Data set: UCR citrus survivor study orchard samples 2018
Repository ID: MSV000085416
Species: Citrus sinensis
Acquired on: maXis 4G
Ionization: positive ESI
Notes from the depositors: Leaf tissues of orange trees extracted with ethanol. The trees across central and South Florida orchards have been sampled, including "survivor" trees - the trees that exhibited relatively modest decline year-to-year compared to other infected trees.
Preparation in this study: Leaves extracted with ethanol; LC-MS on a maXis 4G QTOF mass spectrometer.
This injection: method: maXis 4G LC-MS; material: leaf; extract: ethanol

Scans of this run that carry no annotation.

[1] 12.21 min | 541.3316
248.2397	4
262.2550	7
269.0797	5
281.0785	9
299.0901	5
325.1454	14
326.1477	5
339.1598	5
353.2110	7
381.2074	100
382.2091	37
520.4705	6
539.2859	6
541.3315	59

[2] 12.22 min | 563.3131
403.1876	57
404.1922	18
405.1958	2
421.1921	1
560.4700	1
563.3128	100

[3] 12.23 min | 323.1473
157.0662	8
167.0895	8
199.0644	7
211.0742	10
219.1794	7
239.0736	15
243.8859	7
255.0712	12
271.1013	12
281.0807	21
285.1028	7
297.1119	7
299.0903	22
323.1475	100

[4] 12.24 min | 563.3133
110.1030	1
229.0806	1
276.2650	1
282.2779	1
403.1892	42
404.1938	13
405.1984	3
560.1373	1
560.5232	1
561.2910	1
561.3877	1
561.5225	1
563.3120	100

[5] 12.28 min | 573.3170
81.0321	8
125.0560	11
217.1207	8
243.1709	29
252.2709	10
261.1837	8
264.2672	31
345.2415	100
346.2458	36
349.1396	20
534.4962	10
552.4939	16
571.2731	9
573.3212	8

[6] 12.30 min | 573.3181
81.0309	21
81.0708	16
121.0658	6
125.0537	6
126.0636	8
163.1513	6
243.1698	37
244.1721	8
251.1274	7
345.2408	100
346.2362	12
349.1428	11
570.2395	7
571.2645	9

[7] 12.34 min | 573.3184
81.0309	43
109.0997	14
125.0588	20
163.1485	19
243.1728	48
327.1421	13
345.2422	100
346.2411	26
347.2447	19
349.1424	22
570.2422	11
570.2963	12
571.2711	34
571.4294	12

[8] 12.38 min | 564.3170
218.1989	4
282.2811	4
310.3092	4
311.3088	4
398.2543	9
403.1896	100
404.1896	27
405.1918	7
461.3475	4
462.3393	5
463.3532	7
546.5018	5
561.3981	3
564.3185	69

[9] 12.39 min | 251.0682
87.0257	5
121.9681	7
125.0209	5
137.0552	4
138.0277	10
167.0023	11
193.0871	3
195.0706	10
208.9561	4
233.1491	9
251.0707	100

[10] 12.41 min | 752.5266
121.0281	52
148.9959	11
150.0011	9
157.1027	13
166.0457	14
213.1667	11
313.2718	18
328.1904	9
396.2446	10
623.5080	10
749.5109	55
750.5110	24
750.5736	11
752.5234	100

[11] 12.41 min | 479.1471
124.0434	13
155.0441	13
198.1800	12
226.2169	35
235.1311	11
251.0687	100
252.0745	23
269.0802	62
281.2903	12
282.2804	31
299.3091	14
310.3088	19
328.1685	15
477.2772	14

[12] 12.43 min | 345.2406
81.0303	100
107.0871	24
116.0716	27
125.0570	46
147.1154	41
163.1467	31
164.1578	19
183.1148	24
195.0885	19
197.0842	20
243.1410	21
243.1761	100
244.1811	22
245.0840	18

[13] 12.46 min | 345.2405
81.0318	85
81.0665	12
109.1012	15
123.0535	13
125.0557	52
133.1047	17
163.1514	18
200.0676	13
205.9864	14
216.1290	15
229.0818	16
243.1755	100
248.0573	13
343.1695	18

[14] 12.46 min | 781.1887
223.0646	3
225.0443	4
267.0003	3
297.0829	3
299.0410	3
301.0605	3
355.0620	3
357.0677	3
359.0297	3
371.1017	5
372.1071	5
373.1012	5
445.1265	3
781.1860	100

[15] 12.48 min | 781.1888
109.0998	5
133.0993	6
158.9613	8
163.1504	5
217.1190	7
223.0629	6
226.9454	9
285.0112	6
299.0649	7
426.7080	5
574.4867	10
697.2781	12
778.5876	8
781.1855	100

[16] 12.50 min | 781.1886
181.0835	11
217.1175	11
245.2281	10
285.0145	11
355.0726	12
575.4860	12
619.5179	11
655.4849	11
712.2917	13
778.6031	13
779.4766	12
779.5363	19
779.5851	13
781.1860	100

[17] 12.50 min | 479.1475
123.0426	14
125.0192	13
151.1036	9
226.2173	8
237.1079	12
249.1134	10
251.0670	100
252.0699	11
253.0920	11
265.1078	14
269.0780	33
270.0840	12
293.1359	21
361.2367	9

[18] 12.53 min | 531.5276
85.1202	16
97.1247	10
105.0244	88
111.1433	12
123.0394	24
262.3115	33
273.2500	36
291.2671	26
345.2886	50
346.2938	11
504.5923	8
516.5933	12
529.5748	12
531.5269	100

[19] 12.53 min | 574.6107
81.0895	8
109.1265	11
137.0560	10
137.0915	8
282.3413	8
345.3176	39
346.3233	18
349.2258	11
412.3423	14
554.6369	9
571.5120	9
571.5627	8
572.6470	15
574.6166	100

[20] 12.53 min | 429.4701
123.0684	7
123.1418	5
137.1275	4
149.1295	6
163.1496	7
165.1284	62
177.1303	7
191.1480	6
192.1547	4
213.1137	4
291.1512	4
427.2877	11
427.3336	15
429.4719	100

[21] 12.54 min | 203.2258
95.1053	14
109.1267	38
116.9992	20
120.1171	12
123.1539	17
126.9968	18
133.1356	28
134.0035	14
140.0201	15
147.1468	54
171.0658	15
185.1049	30
201.2099	15
203.2270	100

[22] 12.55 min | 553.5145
250.3111	3
262.3127	19
263.3140	3
280.3286	4
313.2519	23
314.2537	4
516.5949	7
517.5999	3
534.6091	18
535.6139	7
536.6198	3
550.7516	4
551.7559	2
553.5151	100

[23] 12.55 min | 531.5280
83.1036	6
85.1209	17
97.1240	13
105.0242	100
111.1412	11
123.0384	23
262.3108	13
273.2501	24
274.2549	5
291.2643	24
345.2903	45
346.2908	8
529.5790	8
531.5275	89

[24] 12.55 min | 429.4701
149.1312	8
163.1113	4
163.1479	12
164.1546	6
165.1284	73
166.1323	4
177.1340	4
191.1412	3
205.1675	8
219.1893	9
233.2032	4
275.2674	4
427.3238	8
429.4696	100

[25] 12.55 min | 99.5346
79.0154	39
88.0242	100
97.0312	97
98.0291	17

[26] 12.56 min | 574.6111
81.0477	4
125.0852	13
206.2036	4
243.2269	14
244.2318	4
251.1285	5
345.3177	44
346.3257	9
349.2230	7
554.6550	3
571.4034	3
571.5245	5
571.6400	3
574.6105	100

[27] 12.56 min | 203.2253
95.1082	28
118.9939	18
119.1124	23
121.1295	32
123.1501	14
126.9918	15
140.0190	31
141.0636	13
148.1662	14
148.9995	15
150.9975	18
173.0158	14
197.0079	15
203.2260	100

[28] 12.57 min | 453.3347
121.0296	3
123.0370	5
130.0802	3
179.0899	3
187.0384	49
188.0403	4
197.0549	3
221.0802	3
229.0848	5
366.9333	3
451.1793	3
451.2293	7
451.3029	5
453.3344	100

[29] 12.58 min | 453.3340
123.0405	4
179.0696	3
187.0367	69
188.0410	7
205.0476	5
229.0883	5
235.1301	2
244.0644	2
259.0952	3
451.2035	3
451.2361	2
451.2712	3
451.3069	2
453.3344	100

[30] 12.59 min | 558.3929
121.0282	47
123.0392	41
166.0514	69
187.0746	50
232.0992	40
233.1022	24
234.1145	21
262.2535	28
394.2381	100
395.2459	23
396.2492	40
397.2533	45
555.2295	36
556.3766	25

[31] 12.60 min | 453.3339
181.0833	2
187.0377	68
188.0390	8
205.0450	3
209.0812	2
211.0938	3
229.0840	7
230.0882	1
451.2222	4
453.3347	100

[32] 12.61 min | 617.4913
80.0228	3
123.0390	3
123.1158	3
137.0242	4
243.0647	5
291.1217	4
307.1300	3
365.1916	5
447.2240	4
501.1298	3
615.2842	3
615.4814	8
615.5820	19
617.4910	100

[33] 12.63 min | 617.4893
81.0712	2
96.0880	3
181.0870	3
201.1266	3
209.0739	3
295.1554	4
365.2468	2
559.0359	3
561.2888	2
615.3130	3
615.4109	2
615.4747	5
615.5844	13
617.4893	100

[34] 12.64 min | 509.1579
177.0857	7
243.1747	5
251.0698	18
265.0863	15
267.1021	6
269.0794	6
281.0809	100
299.0859	7
300.0937	9
421.1910	5
506.2755	7
507.1774	51
507.2579	16
507.3287	9

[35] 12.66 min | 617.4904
81.0674	3
131.8400	5
197.0769	3
261.2198	7
335.2578	6
341.3019	8
551.8204	3
599.4858	3
601.5085	3
615.2964	4
615.4531	3
615.4916	5
615.5760	8
617.4905	100

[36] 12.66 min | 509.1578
209.0775	11
247.1382	11
249.1130	16
251.0673	42
265.0847	61
280.1196	15
281.0779	100
282.0838	34
283.1121	24
283.2644	26
299.0941	44
492.4932	13
507.1766	76
507.2537	23

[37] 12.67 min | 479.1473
123.0398	11
137.0605	7
171.0080	7
181.0886	7
251.0681	100
252.0691	20
255.1227	8
269.0735	20
291.1212	6
291.1495	7
292.1045	12
477.2474	10
477.2928	6
477.3345	8

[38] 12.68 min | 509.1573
123.0417	16
197.0806	14
251.0694	68
252.0735	17
265.0838	57
266.0968	13
267.0973	14
281.0825	88
282.0800	23
299.0826	15
492.4727	21
507.1781	100
507.2904	13
507.3326	18

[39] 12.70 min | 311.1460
123.0423	15
137.0568	18
181.0860	15
183.0624	29
185.0575	17
213.0559	18
215.0424	23
215.0654	14
217.9856	13
229.0531	15
243.0643	40
309.1342	65
309.1639	26
311.1434	100

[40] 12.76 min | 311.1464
109.1015	19
123.0400	31
145.0630	29
181.0800	43
205.0818	27
215.0703	26
237.1085	24
243.0657	37
244.1800	17
249.0754	17
257.0832	31
306.0189	18
309.1299	100
309.1712	30

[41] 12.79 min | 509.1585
97.0646	21
123.0416	18
251.0694	70
252.0776	20
254.2570	19
256.2621	23
265.0845	79
269.0760	26
281.0771	100
282.0788	26
299.0846	33
335.1856	21
507.1801	88
507.2599	25

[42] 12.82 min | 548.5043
122.1008	6
264.2684	9
272.2567	15
276.2703	100
277.2733	13
294.2830	7
298.3458	11
350.3133	8
368.3121	11
518.4979	7
530.4871	18
531.4973	14
545.4481	7
548.5076	62

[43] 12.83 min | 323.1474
183.0773	18
193.0853	11
197.0937	10
213.0524	17
225.0944	16
227.0692	13
229.0452	14
239.0685	16
241.0488	17
282.0898	17
282.1172	12
295.0733	12
297.1125	11
323.1429	100

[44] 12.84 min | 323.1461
123.0396	8
143.0509	6
206.0909	6
237.1079	6
239.0725	6
255.0680	9
263.0888	6
281.0784	33
282.0822	8
294.0791	5
299.0889	14
321.1500	9
321.2451	11
323.1478	100

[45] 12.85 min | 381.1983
123.0408	8
203.0767	8
237.1076	14
253.0971	10
257.0818	32
257.1648	11
271.0925	9
297.1085	13
313.1423	100
314.1447	8
379.1783	11
379.2296	9
379.2501	9
381.1939	43

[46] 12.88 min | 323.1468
121.1007	9
193.0865	8
197.0952	8
239.0750	9
241.0468	18
281.0794	33
282.0842	12
285.1082	19
299.0924	8
303.3030	9
311.1253	8
321.1356	12
321.1622	21
323.1477	100

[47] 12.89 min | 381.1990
123.0422	16
198.0975	8
217.0533	14
229.0864	12
245.0811	8
257.0807	36
271.0981	25
313.1452	100
314.1462	19
321.1482	12
321.1994	9
379.0654	9
379.2104	8
379.2560	14

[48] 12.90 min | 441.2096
111.0057	30
121.0629	40
123.0401	92
149.1316	28
181.0845	30
189.0650	28
193.0782	37
235.1313	34
237.1111	36
251.1264	67
309.1436	38
311.1835	29
379.1450	45
439.2054	100

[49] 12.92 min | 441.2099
121.0628	22
123.0416	29
137.0574	32
160.1122	22
179.0695	20
181.0865	24
223.1019	18
225.0770	22
235.1281	23
253.1013	22
267.1197	21
439.1586	21
439.2225	70
441.2086	100

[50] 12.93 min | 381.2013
121.0587	7
195.0998	11
201.0554	9
209.0828	8
215.0311	8
215.0745	15
223.0934	11
256.0666	10
257.0829	25
293.1356	8
313.1436	100
314.1496	21
379.1621	8
379.2094	18

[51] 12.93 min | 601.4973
81.0314	7
107.9664	4
179.0679	4
223.0903	5
243.1757	4
341.1633	4
342.8650	4
345.2423	31
346.2498	8
396.2622	8
541.4319	4
599.3082	7
599.4886	4
601.4985	100

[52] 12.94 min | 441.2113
123.0406	18
131.0501	12
137.0538	35
163.0707	20
229.0911	13
237.1072	49
249.1206	13
251.1173	13
253.1061	18
411.1660	14
439.1957	30
439.2347	70
439.3009	14
441.2075	100

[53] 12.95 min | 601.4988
125.0543	14
137.0567	14
177.0885	6
179.0662	8
209.0784	15
243.1823	7
345.2445	16
346.2420	8
355.1376	9
359.1591	7
393.1851	10
599.3087	18
599.5332	20
601.4985	100

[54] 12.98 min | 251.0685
90.9768	10
131.9967	10
165.0856	8
193.0805	5
201.0545	10
234.0863	4
249.1135	13
249.1475	9
251.0715	100

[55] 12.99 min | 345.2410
81.0313	100
107.0844	14
125.0576	98
135.1151	20
142.9724	14
149.1351	18
183.1001	30
183.1155	55
190.9036	25
243.1733	85
244.1802	25
314.1675	16
343.1752	30
343.2278	21

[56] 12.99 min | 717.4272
95.0870	20
121.1026	25
123.0441	13
148.9969	21
175.1486	16
251.1238	15
441.2188	12
497.2778	26
498.2848	18
575.5038	54
595.4733	100
596.4659	22
715.5654	13
717.4240	59

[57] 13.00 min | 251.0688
85.0594	12
105.0341	12
124.0850	10
137.1018	10
139.9930	10
179.0625	8
189.9613	8
193.9269	8
196.0704	7
196.1115	11
233.1287	9
239.8904	9
249.1506	12
251.0706	100

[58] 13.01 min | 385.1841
81.0307	23
123.0421	30
137.0578	17
183.0605	16
243.0636	17
243.1103	14
255.1201	27
295.1488	12
314.1561	15
327.1616	13
345.2403	17
383.1716	38
383.2109	12
385.1864	100

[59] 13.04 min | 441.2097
123.0413	42
137.0585	24
183.0633	19
191.1420	15
195.0965	35
251.1260	45
255.1211	15
266.1206	17
295.1515	16
311.1801	18
399.3578	20
438.2888	15
439.2318	100
441.2080	42

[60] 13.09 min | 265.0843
81.0697	8
83.0839	7
85.0660	11
113.0601	8
126.9829	9
134.0617	18
137.0592	7
169.0429	12
189.0621	9
203.1001	8
248.0341	6
263.1205	7
263.2279	8
265.0854	100

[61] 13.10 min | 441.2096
97.1003	17
123.0414	29
125.0211	19
137.0589	39
194.1232	15
235.0934	13
236.1314	21
237.1121	19
293.1481	14
311.1436	17
313.1696	13
439.1805	18
439.2271	49
441.2076	100

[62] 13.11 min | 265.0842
123.1139	8
134.0565	33
135.9699	10
162.1322	7
177.0535	7
179.1056	7
184.8803	13
185.9722	10
208.0724	8
209.0777	11
222.9827	8
232.7615	10
263.1279	14
265.0860	100

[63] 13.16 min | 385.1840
81.0324	37
123.0414	71
137.0577	47
139.0736	16
183.0630	24
193.0840	19
221.1132	17
243.1714	29
255.1193	47
260.0880	17
345.2578	24
383.1645	42
383.2038	100
385.1859	93

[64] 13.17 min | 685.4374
153.0694	5
195.1003	5
235.1337	6
237.1098	6
308.1327	5
331.2536	6
361.2366	7
388.1538	6
682.3235	5
682.5842	9
683.3132	16
683.3543	9
683.5939	7
685.4301	100

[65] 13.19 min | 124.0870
115.9646	7
124.0867	100

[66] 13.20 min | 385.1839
123.0429	100
137.0568	100
174.9138	28
183.0695	42
197.0785	51
207.1008	27
237.1078	37
253.1094	27
255.1252	88
311.1503	30
345.2382	37
383.1767	81
383.2240	38
385.1846	97

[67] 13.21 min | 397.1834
125.0195	18
137.0598	34
179.0658	33
184.8943	20
193.0864	28
212.1255	16
257.1100	18
261.0010	16
263.1613	17
280.1293	18
297.0096	19
309.1994	20
395.1680	28
397.1863	100

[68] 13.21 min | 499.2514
123.0403	41
177.0891	21
197.0804	23
201.0437	17
205.1293	19
213.0542	20
237.1062	18
255.1224	18
259.0960	45
277.1508	19
311.1472	31
496.2621	26
497.2655	56
499.2499	100

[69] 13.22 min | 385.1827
133.1069	14
137.0574	54
152.0788	14
181.0872	33
182.0356	13
197.0826	22
255.1206	37
295.1305	16
302.2138	13
327.1555	13
345.2405	14
383.1659	49
383.2044	26
385.1869	100

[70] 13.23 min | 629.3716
123.0410	15
163.0695	9
165.0889	10
207.8121	8
218.1283	7
221.0911	10
255.1202	8
268.0985	8
280.1992	9
359.0248	8
439.2301	7
627.4879	11
627.5104	12
629.3735	100

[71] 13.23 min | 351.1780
164.0840	17
177.0909	14
181.0132	16
182.0812	16
221.1163	22
235.0939	54
291.1454	16
293.1364	45
297.0547	17
305.0796	14
339.2535	16
349.1430	100
349.1761	64
351.1736	70

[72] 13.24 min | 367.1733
107.0860	14
111.1152	14
123.0426	35
137.0572	28
138.0640	13
181.0886	13
195.1014	24
237.1093	34
253.1021	13
257.2307	17
305.1944	14
365.1595	37
365.1941	74
367.1684	100

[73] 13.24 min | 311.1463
181.0832	17
193.0820	14
195.1031	21
207.0998	18
214.0611	13
215.0714	27
228.0818	13
235.9958	17
237.1107	27
243.0602	15
271.1056	30
309.1309	41
309.1685	51
311.1426	100

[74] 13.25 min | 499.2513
116.0715	23
123.0434	36
137.0576	30
177.0881	31
181.0825	28
237.1107	33
253.1501	22
259.0977	43
268.0991	22
295.1527	26
439.2414	22
497.2361	64
497.2996	23
499.2564	100

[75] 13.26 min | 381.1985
137.0576	14
181.0828	8
187.0384	6
237.1106	6
257.0816	24
259.0973	5
271.0928	13
295.1165	6
313.1426	100
314.1515	14
379.1413	5
379.1735	18
379.2132	17
379.2519	10

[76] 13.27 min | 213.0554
98.9645	10
132.9947	9
141.9849	14
147.0077	9
152.1041	10
154.0928	11
155.0670	10
156.1001	10
159.9885	10
180.0363	11
185.0594	38
186.0629	13
199.0410	12
213.0526	100

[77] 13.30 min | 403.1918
80.9474	34
137.0476	34
137.0613	33
181.0834	40
197.0774	52
243.0650	41
335.1275	60
343.2256	53
347.3882	39
361.2313	38
401.1787	64
401.2165	67
401.2871	73
403.1882	100

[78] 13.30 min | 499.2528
121.0613	29
123.0390	77
181.0829	42
195.0961	32
211.0943	39
213.0564	36
243.0647	28
259.0966	68
295.1548	37
445.2148	28
497.2060	31
497.2416	100
497.2685	81
499.2489	100

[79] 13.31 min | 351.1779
123.0390	15
181.0774	8
195.0963	10
210.1014	7
219.1016	7
263.1610	10
291.1543	21
293.1324	11
295.1722	9
349.1420	92
349.1983	36
349.2361	18
349.2802	10
351.1754	100

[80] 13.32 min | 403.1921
80.9491	58
97.0625	33
113.0596	25
163.1407	24
195.0549	24
243.0625	28
261.1438	22
269.1171	22
334.1191	29
343.2238	46
381.9829	24
401.1805	100
401.2886	31
403.1923	47

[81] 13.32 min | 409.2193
112.0822	11
121.0277	15
165.0877	14
179.0667	18
179.0977	15
191.0689	11
200.0487	17
209.0805	21
237.1049	19
321.2105	18
407.1656	19
407.2040	46
407.2489	47
409.2200	100

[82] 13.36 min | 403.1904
125.0565	57
131.0572	56
139.0760	44
181.0806	56
243.0664	62
260.1684	40
269.1156	40
335.1300	81
343.2212	56
347.1852	49
352.1377	40
401.1804	100
401.2198	69
403.1878	94

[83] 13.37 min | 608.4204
168.0787	2
197.0834	2
209.0791	4
251.1245	2
252.1308	2
302.9207	3
310.3137	3
349.1371	5
350.1402	3
351.1396	3
362.1422	2
369.1306	3
550.4094	2
608.4203	100

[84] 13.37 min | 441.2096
121.0632	30
123.0391	33
181.0869	23
183.0639	19
197.0766	29
209.0797	46
237.1109	44
255.1255	17
293.1423	18
403.1880	18
439.1963	56
439.2221	44
439.2697	23
441.2106	100

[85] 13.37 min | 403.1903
80.9478	41
189.0549	28
211.0953	25
243.0670	25
243.1844	16
271.1160	30
279.1158	18
334.1180	31
335.1125	17
343.2247	32
401.1700	23
401.2187	30
401.3011	21
403.1904	100

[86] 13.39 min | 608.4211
154.0564	18
211.0509	21
261.1812	16
263.1093	19
277.1322	17
310.3100	29
324.2930	21
346.2438	30
349.1428	100
350.1417	40
449.3406	17
605.3114	29
605.4604	16
608.4246	43

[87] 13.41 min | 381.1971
123.0376	13
152.0852	10
187.1113	10
211.0928	11
229.0849	12
237.1103	10
253.0979	13
257.0784	35
313.1443	100
314.1495	19
379.1711	44
379.2491	24
379.2877	10
381.1914	78

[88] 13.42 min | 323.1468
127.0360	3
161.1312	3
163.1489	4
213.0470	4
233.9040	4
238.0450	3
241.0557	4
256.0607	4
265.1043	4
281.0829	28
297.1002	5
321.1250	9
321.1698	5
323.1452	100

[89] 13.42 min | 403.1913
80.9470	60
123.0440	57
137.0539	40
163.0676	28
191.0636	27
201.1630	37
281.1100	31
334.1151	53
335.1299	100
336.1244	36
344.2289	26
401.1823	79
401.2119	82
401.2897	83

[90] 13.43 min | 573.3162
82.0352	15
123.0408	18
195.0949	14
223.0880	14
243.1680	26
244.1767	15
253.1421	17
325.1239	14
345.2430	100
346.2441	15
349.1399	22
570.2545	18
571.2661	51
571.5037	13

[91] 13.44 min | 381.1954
123.0389	14
137.0591	15
163.0750	13
179.0621	9
209.0743	15
235.1218	9
257.0776	25
313.1449	100
314.1468	21
315.1488	15
321.1701	12
379.1727	20
379.2184	15
379.2606	13
